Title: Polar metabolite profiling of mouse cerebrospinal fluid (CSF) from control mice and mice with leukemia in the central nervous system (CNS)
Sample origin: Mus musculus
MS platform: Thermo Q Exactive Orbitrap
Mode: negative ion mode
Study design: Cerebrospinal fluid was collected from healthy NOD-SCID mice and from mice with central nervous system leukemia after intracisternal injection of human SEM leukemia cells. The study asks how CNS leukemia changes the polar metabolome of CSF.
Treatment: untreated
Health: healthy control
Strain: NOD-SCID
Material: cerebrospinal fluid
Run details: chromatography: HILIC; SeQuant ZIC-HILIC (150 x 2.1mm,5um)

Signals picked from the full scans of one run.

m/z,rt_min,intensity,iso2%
229.959,8.86,1.0e6,-
155.018,8.86,9.2e5,-
273.073,8.86,6.6e5,-
290.088,8.86,5.4e5,-
412.074,8.86,5.1e5,-
344.009,8.86,5.0e5,-
381.094,8.86,5.0e5,-
325.068,8.86,4.9e5,-
431.064,8.86,4.7e5,-
366.047,8.86,4.3e5,-
295.055,8.86,3.8e5,-
214.997,8.88,4.6e6,-
201.041,8.88,3.3e6,-
154.062,8.88,3.0e6,-
333.064,8.88,2.6e6,-
220.046,8.88,2.5e6,-
500.126,8.88,1.9e6,-
154.993,8.88,1.7e6,-
333.028,8.88,1.6e6,-
216.993,8.88,1.6e6,-
355.052,8.88,1.5e6,-
72.943,8.88,1.2e6,-
485.079,8.88,1.0e6,-
241.036,8.88,9.9e5,-
344.031,8.88,9.1e5,-
226.997,8.88,8.0e5,-
236.078,8.88,7.6e5,-
377.017,8.88,7.0e5,-
363.094,8.88,7.0e5,-
232.046,8.88,6.6e5,-
350.976,8.88,6.1e5,-
586.993,8.88,6.1e5,-
227.021,8.88,6.0e5,-
360.026,8.88,5.8e5,-
304.037,8.88,5.7e5,-
275.054,8.88,5.6e5,-
522.976,8.88,5.3e5,-
277.038,8.88,5.1e5,-
447.059,8.88,5.0e5,-
332.031,8.88,5.0e5,-
477.070,8.88,5.0e5,-
348.094,8.88,4.5e5,-
406.045,8.88,4.2e5,-
430.092,8.88,4.2e5,-
357.094,8.88,4.0e5,-
378.037,8.90,2.8e6,-
423.060,8.90,8.8e5,-
351.038,8.91,4.8e6,53
325.042,8.91,4.6e6,14
88.988,8.91,3.9e6,-
323.043,8.91,3.4e6,-
218.033,8.91,3.2e6,-
197.022,8.91,2.6e6,-
196.025,8.91,2.5e6,-
361.023,8.91,2.3e6,-
305.033,8.91,2.0e6,-
319.048,8.91,1.7e6,-
130.062,8.91,1.4e6,-
350.042,8.91,1.3e6,-
184.025,8.91,1.3e6,-
385.053,8.91,1.2e6,-
515.089,8.91,1.1e6,-
123.061,8.91,1.1e6,-
160.842,8.91,1.1e6,-
307.056,8.91,1.1e6,-
172.025,8.91,1.1e6,-
135.071,8.91,1.1e6,-
343.052,8.91,9.4e5,-
118.015,8.91,8.5e5,-
367.106,8.91,7.9e5,-
232.066,8.91,7.8e5,-
242.080,8.91,7.8e5,-
163.014,8.91,6.6e5,-
321.094,8.91,4.4e5,-
330.060,8.91,4.2e5,-
244.046,8.91,4.1e5,-
290.052,8.91,4.1e5,-
361.042,8.91,3.7e5,-
423.090,8.93,2.9e6,-
429.090,8.93,1.5e6,-
197.808,8.94,1.6e6,-
144.969,8.94,1.4e6,-
367.033,8.94,1.3e6,-
255.992,8.94,1.1e6,-
163.073,8.94,1.1e6,-
215.056,8.94,1.0e6,-
322.047,8.94,1.0e6,-
279.036,8.94,8.8e5,-
325.998,8.94,8.6e5,-
206.031,8.94,7.9e5,-
92.928,8.94,7.2e5,-
118.999,8.94,7.1e5,-
487.095,8.94,6.7e5,-
439.074,8.94,6.5e5,-
349.023,8.94,5.3e5,-
246.057,8.94,4.9e5,-
313.067,8.94,4.8e5,-
399.058,8.94,4.6e5,-
405.097,8.94,4.6e5,-
301.057,8.94,4.5e5,-
323.026,8.94,4.3e5,-
285.038,8.94,4.2e5,-
382.965,8.94,4.1e5,-
374.074,8.94,4.1e5,-
319.031,8.94,3.9e5,-
469.084,8.94,3.9e5,-
409.080,8.95,3.6e6,-
275.041,8.95,2.0e6,-
408.084,8.95,8.6e5,-
84.009,8.96,2.2e6,-
359.047,8.96,1.4e6,-
439.149,8.96,1.4e6,-
283.023,8.96,1.3e6,-
233.067,8.96,1.1e6,-
377.073,8.96,9.1e5,-
233.030,8.96,8.3e5,-
321.064,8.96,6.8e5,-
306.083,8.96,6.0e5,-
315.036,8.96,5.7e5,-
483.116,8.96,5.5e5,-
516.093,8.96,5.5e5,-
272.041,8.96,5.2e5,-
371.021,8.96,5.0e5,-
393.080,8.96,4.7e5,-
239.020,8.96,4.4e5,-
366.971,8.96,3.9e5,-
315.094,8.96,3.9e5,-
286.057,8.96,3.8e5,-
527.089,8.96,3.8e5,-
329.073,8.98,1.8e6,-
310.067,8.99,4.0e6,-
357.068,8.99,3.8e6,-
165.031,8.99,2.7e6,-
168.013,8.99,2.5e6,-
331.073,8.99,2.3e6,18
391.089,8.99,1.6e6,-
369.014,8.99,1.4e6,-
341.037,8.99,1.3e6,-
195.811,8.99,1.2e6,-
215.021,8.99,1.1e6,-
223.046,8.99,1.1e6,-
219.034,8.99,1.1e6,-
397.111,8.99,7.7e5,-
82.954,8.99,6.2e5,-
275.013,8.99,6.1e5,-
465.089,8.99,6.1e5,-
354.075,8.99,5.5e5,-
107.024,8.99,5.4e5,-
371.030,8.99,5.0e5,-
308.981,8.99,5.0e5,-
334.059,8.99,4.2e5,-
373.079,8.99,4.1e5,-
369.085,9.01,1.7e6,-
294.083,9.01,6.2e5,-
287.041,9.01,3.7e6,-
345.068,9.01,3.6e6,-
339.091,9.01,1.4e6,-
419.084,9.01,9.3e5,-
276.073,9.01,8.1e5,-
396.025,9.01,7.3e5,-
343.033,9.01,6.6e5,-
295.067,9.01,6.5e5,-
275.093,9.01,6.2e5,-
327.037,9.01,6.2e5,-
368.089,9.01,5.9e5,-
366.037,9.01,5.7e5,-
381.014,9.01,5.6e5,-
114.020,9.01,5.5e5,-
277.944,9.01,5.1e5,-
338.909,9.01,5.1e5,-
422.041,9.01,4.8e5,-
371.062,9.01,4.7e5,-
412.099,9.01,4.1e5,-
396.086,9.01,3.9e5,-
355.035,9.03,1.9e6,-
403.089,9.03,7.0e5,-
373.045,9.04,3.3e6,-
165.050,9.04,2.8e6,-
280.068,9.04,1.1e6,-
535.097,9.04,8.3e5,-
451.022,9.04,6.8e5,-
351.056,9.04,6.2e5,-
527.123,9.04,5.8e5,-
227.020,9.04,5.7e5,-
394.081,9.04,5.3e5,-
386.095,9.04,4.9e5,-
297.026,9.04,4.8e5,-
426.937,9.04,4.7e5,-
387.024,9.04,4.5e5,-
285.083,9.04,4.5e5,-
239.020,9.04,3.8e5,-
509.096,9.06,5.1e5,-
321.093,9.06,4.3e5,-
291.072,9.07,3.4e6,-
262.057,9.07,2.7e6,-
467.086,9.07,2.4e6,-
343.042,9.07,2.3e6,-
393.068,9.07,2.0e6,-
135.025,9.07,1.8e6,-
327.057,9.07,1.7e6,-
